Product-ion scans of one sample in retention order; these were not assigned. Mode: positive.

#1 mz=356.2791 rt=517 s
-----
118.0774:22.6,
133.1007:3.2,
159.0810:3.4,
160.1247:5.8,
161.0958:100.0,
162.0994:7.1,
175.1116:3.4,
176.1194:34.1,
177.0907:41.0,
249.1845:87.9,
250.1886:9.1
-----

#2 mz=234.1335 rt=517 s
-----
83.0489:3.1,
100.1116:9.0,
101.0596:13.8,
111.0439:23.4,
155.0700:46.4,
163.0048:5.0,
173.0805:58.0,
189.0204:11.8,
199.0965:6.2,
217.1067:100.0,
218.1102:8.4
-----

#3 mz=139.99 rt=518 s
-----
56.9650:100.0,
57.9350:7.8,
65.0385:9.6,
67.0541:16.2,
67.9348:9.0,
69.0333:5.2,
81.0696:22.4,
82.0138:5.9,
83.0489:19.5,
93.0331:5.3,
93.0697:8.6,
95.0854:44.4,
97.0646:8.4,
98.9611:93.8,
98.9839:23.9,
99.0801:4.7,
108.9612:28.7,
111.0439:26.3,
116.9718:33.1,
123.0805:5.5,
126.9716:24.9,
139.9876:4.5
-----

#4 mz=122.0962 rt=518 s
-----
56.9650:36.4,
61.0075:85.0,
70.0126:100.0,
77.0203:7.0,
79.0178:36.2,
86.0256:6.5,
122.0963:9.0
-----

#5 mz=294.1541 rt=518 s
-----
111.0078:3.2,
115.0388:29.0,
129.0181:18.2,
157.0493:100.0,
158.0528:3.2
-----

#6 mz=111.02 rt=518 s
-----
56.9650:91.5,
61.0074:77.4,
68.9934:4.9,
69.0699:17.7,
70.0126:100.0,
72.9371:34.8,
77.0204:6.0,
77.9986:34.8,
78.9988:41.0,
79.0178:34.8,
79.9962:10.5,
82.9964:11.8,
83.9964:4.6,
86.0255:4.9,
87.0039:30.3,
88.0042:63.6,
89.0018:23.8,
90.9477:8.6,
93.0699:10.5,
95.0118:6.1,
98.9612:13.1,
100.9568:4.4
-----

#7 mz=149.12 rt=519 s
-----
59.0493:51.5,
65.0385:4.6,
73.0647:100.0,
87.0275:4.5,
87.0438:3.8,
96.0331:10.3,
104.0086:6.3,
105.0331:3.8,
105.0391:10.6,
121.0283:27.4,
122.0189:4.9,
130.9664:5.4,
132.0034:16.3,
145.0169:4.5
-----

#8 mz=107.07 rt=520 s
-----
56.9649:26.4,
79.0541:40.5,
91.0541:100.0,
93.0572:27.7,
105.0694:29.5
-----

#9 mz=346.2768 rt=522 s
-----
75.0259:100.0,
93.0364:8.8,
117.0728:13.6,
242.2304:3.0,
286.2188:57.5,
287.2217:7.6,
304.2299:28.2
-----

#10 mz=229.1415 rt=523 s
-----
55.9345:12.8,
73.9448:10.6,
75.0259:8.9,
79.9043:9.0,
95.0856:11.3,
96.9608:41.6,
101.9646:13.3,
103.9619:9.6,
108.0441:8.6,
113.0596:10.1,
113.9638:11.2,
114.9717:9.6,
117.9345:13.1,
119.9752:12.0,
128.9506:38.1,
135.9454:9.8,
145.9296:100.0,
145.9546:9.3,
149.0595:13.2,
163.9400:85.5,
164.9424:13.5,
229.1403:98.7
-----

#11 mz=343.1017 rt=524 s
-----
75.0261:9.0,
98.9838:6.9,
101.0235:6.3,
101.9673:6.5,
105.0335:36.0,
140.0467:9.0,
163.0755:43.8,
181.0495:100.0,
182.0524:6.4,
279.0547:8.1,
301.1412:12.2,
327.0758:11.3
-----

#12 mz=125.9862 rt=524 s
-----
55.0544:7.1,
56.9648:9.5,
60.9578:6.4,
67.0540:14.0,
67.9348:13.5,
79.0541:29.6,
81.0698:85.7,
84.9596:100.0,
85.0648:10.6,
85.9456:7.5,
108.9613:28.8,
109.0280:9.6,
109.0648:16.4,
109.1010:29.5,
111.0205:15.9
-----

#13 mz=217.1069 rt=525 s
-----
55.0543:7.0,
69.0699:10.1,
83.0490:23.6,
85.0645:3.8,
89.0594:4.2,
96.9607:4.3,
101.0596:10.7,
111.0439:50.8,
111.1164:4.5,
127.0750:4.6,
128.9503:5.5,
155.0701:100.0,
156.0727:7.5,
173.0807:82.0,
174.0841:4.5,
199.0957:7.4,
217.1064:62.1
-----

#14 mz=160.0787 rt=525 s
-----
59.9464:4.1,
74.0418:4.2,
75.0259:51.8,
76.0256:4.7,
84.9596:82.8,
92.0522:39.8,
101.0597:17.4,
105.0696:5.0,
113.9636:32.2,
117.0700:10.6,
117.9806:4.6,
118.0318:72.9,
119.0854:4.6,
119.9570:8.3,
125.9862:8.6,
130.0991:5.3,
133.0647:100.0,
134.0681:4.9,
136.0425:16.0
-----

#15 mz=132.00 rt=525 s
-----
61.0073:3.0,
70.0125:5.2,
72.9371:37.8,
73.0648:11.3,
75.0261:11.2,
78.9988:40.5,
79.9965:14.9,
83.9965:7.1,
87.0438:6.9,
88.0042:52.3,
89.0018:23.7,
98.9612:8.3,
105.0698:8.2,
113.9635:32.3,
115.9639:100.0,
117.9594:49.9,
127.9638:4.9
-----

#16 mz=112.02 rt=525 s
-----
56.9650:97.6,
61.0075:88.6,
67.0543:27.9,
69.0697:17.5,
70.0125:100.0,
70.9802:6.6,
72.0089:4.1,
77.0202:4.3,
78.9989:35.3,
79.0177:30.4,
79.9965:26.2,
84.9943:4.1,
88.0042:54.1,
89.0017:52.0,
93.0697:4.3,
95.0120:5.3,
95.0491:5.9,
95.0855:4.0,
96.0094:4.6,
97.0090:5.1,
98.9611:8.0,
100.9565:5.2
-----

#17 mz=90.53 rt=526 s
-----
56.9650:100.0,
61.0075:7.5,
65.0384:22.8,
70.0124:8.8,
72.0806:25.8,
79.0173:4.6
-----

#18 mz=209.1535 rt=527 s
-----
59.0494:15.0,
84.9596:100.0,
85.9628:3.2,
125.9860:18.5,
177.0544:6.7
-----

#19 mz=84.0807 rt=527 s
-----
56.0496:27.0,
57.9058:17.0,
67.0541:16.8,
80.0865:15.6,
84.0807:100.0
-----

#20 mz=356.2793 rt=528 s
-----
118.0775:18.2,
133.0643:3.7,
160.1248:9.5,
161.0960:100.0,
162.0988:6.6,
176.1193:35.3,
177.0908:41.6,
249.1846:93.8,
250.1887:6.9
-----

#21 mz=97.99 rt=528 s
-----
56.0497:61.9,
56.9649:97.2,
59.0895:11.8,
68.9935:14.2,
71.0490:20.8,
72.9371:100.0,
77.9987:54.8,
79.0541:22.5,
81.0697:70.1,
87.0040:58.5,
90.9475:35.1,
94.9749:13.8
-----

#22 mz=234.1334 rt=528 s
-----
83.0490:6.0,
100.1119:6.8,
101.0596:6.8,
111.0439:20.2,
155.0701:39.4,
163.0048:3.1,
173.0807:59.5,
174.0841:3.2,
189.0211:10.5,
199.0965:8.3,
217.1067:100.0,
218.1105:8.1
-----

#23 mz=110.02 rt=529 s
-----
56.9650:68.8,
61.0075:83.8,
67.0541:9.8,
68.9935:20.0,
69.0698:6.2,
70.0126:93.5,
70.9801:3.1,
71.9400:5.6,
72.9370:72.1,
77.0203:5.0,
77.9987:100.0,
78.9989:48.2,
79.0177:36.4,
82.9963:17.0,
83.9965:4.9,
85.0064:4.3,
87.0040:65.3,
88.0041:71.1,
90.9475:18.6,
94.0117:5.1,
97.9683:6.2,
98.9614:10.6
-----

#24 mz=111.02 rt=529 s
-----
56.9650:100.0,
61.0074:84.8,
68.9935:7.7,
69.0697:11.2,
70.0125:96.5,
72.9371:31.2,
77.0203:4.0,
77.9986:33.3,
78.9988:41.7,
79.0177:39.6,
79.9964:14.5,
82.9963:5.0,
83.0487:4.4,
83.9964:11.3,
87.0041:25.1,
88.0042:50.7,
89.0019:21.1,
90.9474:14.9,
93.0697:5.9,
97.0092:5.7,
97.9681:3.8,
98.9611:5.9
-----

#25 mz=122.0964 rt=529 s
-----
56.9650:38.2,
61.0074:92.4,
70.0125:100.0,
77.0202:5.3,
79.0177:36.1,
86.0256:5.7,
122.0963:8.7
-----

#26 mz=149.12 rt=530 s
-----
59.0494:54.3,
65.0385:5.1,
73.0647:100.0,
74.0680:5.1,
87.0278:4.7,
87.0438:4.9,
89.9398:3.9,
93.0332:4.0,
96.0329:15.8,
104.0085:5.7,
105.0323:9.0,
105.0385:5.8,
121.0283:30.6,
122.0191:5.6,
122.0321:3.5,
130.9660:4.4,
132.0035:16.0,
145.0172:3.7
-----

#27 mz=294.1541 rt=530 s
-----
115.0386:22.4,
129.0183:27.8,
157.0494:100.0,
158.0524:3.8
-----

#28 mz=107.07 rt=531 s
-----
67.0041:12.2,
73.0489:9.8,
79.0540:64.9,
91.0543:100.0,
92.0568:10.7,
105.0697:28.5
-----

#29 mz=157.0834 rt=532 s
-----
55.0544:2.6,
56.9650:28.8,
69.0697:8.3,
74.9375:19.4,
78.9969:15.3,
93.0698:8.0,
95.0853:3.2,
97.0645:9.5,
97.9534:3.7,
97.9913:6.3,
102.0912:3.4,
106.9918:12.3,
111.0803:6.7,
111.9682:3.6,
113.9636:4.0,
115.9640:84.2,
121.1008:3.8,
139.1116:3.9,
157.0834:100.0
-----

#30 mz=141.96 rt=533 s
-----
55.0543:4.8,
56.9650:8.6,
60.0446:6.5,
61.0074:73.7,
70.0126:100.0,
77.0202:5.5,
79.0177:35.9,
81.0697:3.2,
83.0852:4.0,
86.0254:4.0,
95.0856:8.1,
97.1010:3.8,
100.9565:4.4,
102.0129:6.9,
113.9637:3.8,
120.0232:3.6
-----

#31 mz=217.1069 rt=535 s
-----
55.0543:5.6,
69.0696:6.9,
83.0490:22.3,
89.0594:4.4,
101.0595:12.9,
111.0438:50.3,
129.0545:4.3,
155.0700:100.0,
156.0733:5.0,
173.0806:82.3,
174.0840:5.0,
199.0958:8.6,
217.1061:63.7
-----

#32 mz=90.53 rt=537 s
-----
56.9650:100.0,
61.0074:5.4,
65.0385:20.7,
70.0126:10.0,
70.9804:5.3,
72.0806:31.2,
73.0645:4.4
-----

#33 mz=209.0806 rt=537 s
-----
59.0494:12.1,
84.9596:100.0,
125.9861:18.0
-----

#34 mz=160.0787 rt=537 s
-----
74.0420:5.4,
75.0259:63.9,
76.0253:5.7,
84.9595:95.8,
91.0543:5.5,
92.0525:52.3,
98.9611:5.5,
101.0595:23.6,
103.9561:4.6,
105.0701:7.8,
113.9633:34.4,
117.0698:26.3,
117.9792:5.5,
118.0317:79.5,
119.0309:6.8,
119.0857:4.7,
119.9571:10.2,
125.9861:7.4,
129.0548:7.0,
133.0644:100.0,
133.1021:5.3,
136.0421:10.5
-----

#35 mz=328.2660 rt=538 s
-----
50.0362:3.4,
75.0259:62.7,
86.0961:19.2,
87.0995:6.1,
91.0542:5.8,
92.0578:6.2,
93.0368:5.1,
98.9841:100.0,
107.0492:6.7,
148.0826:4.1,
235.1730:4.8,
238.9991:4.7,
246.8637:6.1,
261.0078:4.8,
275.9015:4.8,
286.2189:6.2
-----

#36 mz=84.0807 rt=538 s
-----
55.0544:25.8,
67.0542:30.6,
77.9902:20.3,
84.0807:100.0
-----

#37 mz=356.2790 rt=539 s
-----
118.0777:17.0,
133.1016:3.4,
159.1166:3.1,
160.1247:7.0,
161.0958:100.0,
162.0989:5.9,
175.1118:5.5,
176.1196:30.8,
177.0905:44.4,
249.1845:93.9,
250.1888:5.3
-----

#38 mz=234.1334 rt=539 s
-----
83.0491:6.5,
100.1120:5.7,
101.0596:6.1,
111.0439:24.0,
155.0701:41.0,
173.0807:54.7,
189.0209:7.7,
199.0965:7.6,
217.1068:100.0,
218.1102:5.8
-----

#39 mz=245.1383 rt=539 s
-----
55.0543:34.7,
67.0542:9.1,
69.0698:6.2,
79.0395:6.0,
79.0541:6.5,
81.0697:7.7,
83.0854:23.1,
93.0698:5.4,
97.1012:81.1,
107.0856:23.6,
125.0961:100.0,
131.9157:6.0,
135.0805:7.6,
153.0920:8.4,
158.8093:5.6,
169.0846:8.2,
171.1011:60.0,
177.9488:5.6,
179.9597:5.2,
189.1118:7.5,
227.1275:36.8,
245.1373:40.8
-----

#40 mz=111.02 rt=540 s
-----
56.9650:83.2,
61.0074:85.0,
68.9932:4.8,
69.0697:14.8,
70.0125:100.0,
72.9370:36.5,
77.0202:3.9,
77.9988:40.2,
78.9987:40.4,
79.0178:36.8,
79.9963:5.6,
82.9962:5.6,
84.9941:3.7,
87.0038:33.4,
88.0041:54.3,
89.0016:17.3,
90.9475:6.2,
91.0541:3.4,
93.0696:5.6,
95.0118:4.1,
97.9533:3.5,
98.9611:11.5
-----

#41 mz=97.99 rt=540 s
-----
56.0496:84.0,
56.9648:83.1,
68.9934:20.3,
72.9370:100.0,
77.9986:33.0,
79.0537:16.2,
80.0837:15.9,
81.0701:54.8,
87.0039:32.3,
90.9480:18.5
-----

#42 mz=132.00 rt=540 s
-----
70.0124:7.9,
72.9370:28.5,
73.0647:13.3,
75.0259:11.8,
78.9988:38.7,
79.9965:14.3,
83.9965:6.6,
87.0438:5.9,
88.0041:52.5,
89.0018:27.8,
95.0119:5.0,
98.9608:8.2,
105.0696:7.6,
113.9635:33.2,
115.9639:100.0,
117.9593:51.1,
127.9638:4.5
-----

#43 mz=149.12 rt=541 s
-----
59.0493:52.4,
65.0384:3.4,
73.0647:100.0,
74.0678:3.6,
87.0276:4.6,
87.0438:3.4,
93.0333:4.7,
96.0329:11.8,
104.0083:4.9,
105.0324:6.7,
105.0386:5.3,
121.0282:32.7,
122.0190:3.4,
130.9663:3.4,
131.0493:3.3,
132.0033:12.3,
145.0170:3.9
-----

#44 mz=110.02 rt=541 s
-----
56.9650:57.1,
61.0075:72.7,
67.0540:9.9,
68.9934:31.0,
69.0698:3.6,
70.0125:84.2,
70.9803:3.6,
72.9371:70.0,
77.0204:4.8,
77.9986:100.0,
78.9987:36.2,
79.0177:30.8,
82.9964:19.9,
83.9962:3.0,
87.0040:68.1,
88.0041:47.1,
90.9477:18.9,
94.0116:11.0,
97.0095:3.5,
97.9686:5.5,
98.9610:9.9
-----

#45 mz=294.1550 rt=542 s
-----
115.0388:25.8,
129.0180:22.8,
157.0493:100.0
-----

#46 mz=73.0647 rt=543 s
-----
53.5234:10.8,
73.0647:100.0
-----

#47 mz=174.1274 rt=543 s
-----
56.9650:3.4,
59.0492:2.6,
67.0542:4.9,
72.9370:2.5,
83.0487:4.4,
97.0646:3.7,
104.0087:17.8,
109.1014:9.2,
111.0440:13.9,
113.9638:4.1,
122.0191:16.7,
126.9551:2.3,
130.9662:5.9,
131.0861:2.6,
132.0034:67.1,
132.0807:11.6,
133.0075:3.8,
133.9288:9.8,
150.0141:9.4,
155.0709:3.8,
164.0291:2.8,
174.1275:100.0
-----

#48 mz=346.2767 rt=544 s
-----
75.0260:100.0,
93.0365:8.2,
117.0730:15.8,
242.2300:4.3,
286.2193:64.0,
287.2223:3.5,
304.2299:32.0
-----

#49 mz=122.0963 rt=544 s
-----
56.9650:40.4,
61.0074:88.3,
70.0126:100.0,
77.0203:7.5,
79.0178:35.3,
86.0256:4.1,
122.0963:13.4
-----

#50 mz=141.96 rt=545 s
-----
55.0545:4.4,
56.9650:8.1,
60.0445:8.6,
61.0074:87.0,
70.0125:100.0,
77.0202:7.5,
79.0177:44.7,
81.0698:5.5,
83.0854:4.4,
86.0255:4.3,
95.0852:9.3,
97.1010:4.2,
100.9567:6.5,
102.0130:6.5
-----

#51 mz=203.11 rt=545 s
-----
84.9595:7.0,
89.9398:18.7,
96.9611:6.1,
99.9689:5.3,
101.9397:8.0,
103.9556:5.3,
105.9348:6.2,
115.0390:9.0,
125.9645:6.0,
128.9505:7.0,
129.0183:7.3,
131.9506:25.8,
133.0496:5.2,
143.9590:5.1,
157.0496:25.0,
157.0645:9.1,
157.1011:5.1,
161.0120:8.9,
184.1329:5.4,
185.0958:96.2,
186.0993:5.5,
203.1064:100.0
-----

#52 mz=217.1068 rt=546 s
-----
55.0543:5.2,
69.0699:8.6,
83.0490:19.5,
101.0594:12.3,
111.0439:48.3,
111.1163:5.2,
129.0542:4.2,
155.0700:100.0,
156.0732:5.6,
171.1488:4.7,
173.0807:79.0,
199.0965:5.8,
217.1063:54.0
-----

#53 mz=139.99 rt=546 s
-----
56.9650:100.0,
57.9349:4.7,
67.0541:6.2,
67.9349:6.0,
69.0700:4.5,
79.0542:5.4,
81.0333:4.8,
81.0698:17.3,
82.0135:7.1,
83.0490:7.5,
93.0330:4.6,
93.0697:8.0,
95.0854:35.1,
97.0647:5.8,
98.9613:69.3,
98.9841:18.1,
108.9612:17.0,
111.0441:17.4,
113.9632:6.0,
116.9718:26.1,
121.1015:5.7,
126.9721:20.2
-----

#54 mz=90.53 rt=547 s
-----
56.9650:100.0,
61.0706:8.0,
65.0385:43.3,
72.0805:45.5,
73.0838:10.9
-----

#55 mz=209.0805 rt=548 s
-----
59.0494:10.5,
84.9596:100.0,
125.9863:17.1,
177.0547:3.5
-----

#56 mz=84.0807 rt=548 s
-----
52.9405:17.8,
56.0495:32.7,
80.1029:21.2,
84.0807:100.0
-----

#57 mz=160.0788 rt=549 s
-----
63.0436:4.9,
63.9726:5.1,
72.9369:5.8,
74.0417:5.7,
75.0260:51.0,
77.0946:4.7,
84.9595:71.4,
88.9887:6.1,
92.0524:41.4,
101.0596:5.9,
105.0694:10.6,
113.9636:30.6,
117.0700:25.3,
118.0316:64.2,
119.0860:6.0,
119.9570:10.6,
129.0549:5.4,
133.0646:100.0,
136.0423:8.8
-----

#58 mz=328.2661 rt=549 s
-----
64.0306:3.3,
72.9159:3.4,
75.0260:66.7,
76.0464:3.7,
98.9840:100.0,
117.0732:5.9,
127.9510:3.6,
157.0842:20.0,
285.2848:5.7,
286.2195:9.6,
320.8964:4.9
-----

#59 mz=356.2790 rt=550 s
-----
118.0775:16.6,
160.1243:5.2,
161.0960:100.0,
162.0992:6.0,
175.1118:5.0,
176.1197:34.0,
177.0909:36.8,
249.1848:72.4,
250.1877:8.7
-----

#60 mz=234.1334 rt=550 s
-----
83.0490:6.7,
100.1120:7.9,
101.0598:6.2,
111.0438:23.5,
155.0700:44.1,
173.0807:57.7,
189.0210:8.9,
199.0966:7.7,
217.1068:100.0,
218.1103:7.6
-----

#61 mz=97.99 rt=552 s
-----
56.0496:60.9,
56.9650:93.3,
60.0497:9.0,
71.0487:12.0,
72.9371:100.0,
77.9986:15.0,
79.0541:20.4,
81.0696:47.3,
87.0039:24.2,
90.9476:20.1
-----

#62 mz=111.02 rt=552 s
-----
56.9650:70.2,
61.0074:72.1,
69.0699:20.1,
70.0126:100.0,
72.9370:41.2,
77.9987:48.6,
78.9989:43.5,
79.0178:40.0,
79.9966:11.9,
82.9967:4.5,
83.9967:3.6,
87.0039:33.4,
88.0041:66.6,
89.0018:23.5,
90.9478:11.3,
93.0698:5.6,
95.0119:3.9,
96.0094:3.4,
97.9687:4.5,
98.9613:5.3,
100.9570:3.6,
111.0203:3.3
-----

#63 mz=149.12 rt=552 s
-----
59.0493:50.9,
73.0647:100.0,
74.0679:4.7,
87.0277:5.9,
87.0437:4.8,
93.0333:4.7,
96.0331:13.9,
104.0085:4.0,
105.0322:6.2,
105.0394:6.3,
121.0284:26.6,
132.0034:12.1,
145.0167:3.2
-----

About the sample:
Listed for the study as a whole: Bacteria, Fungi
Mass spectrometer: Q Exactive Plus
Preparation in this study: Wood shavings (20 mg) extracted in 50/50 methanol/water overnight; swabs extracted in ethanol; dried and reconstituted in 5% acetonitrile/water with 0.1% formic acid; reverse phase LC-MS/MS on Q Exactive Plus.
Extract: ethanol swab extract
Material: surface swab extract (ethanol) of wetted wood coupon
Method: reverse phase LC-MS/MS, Q Exactive Plus
Study: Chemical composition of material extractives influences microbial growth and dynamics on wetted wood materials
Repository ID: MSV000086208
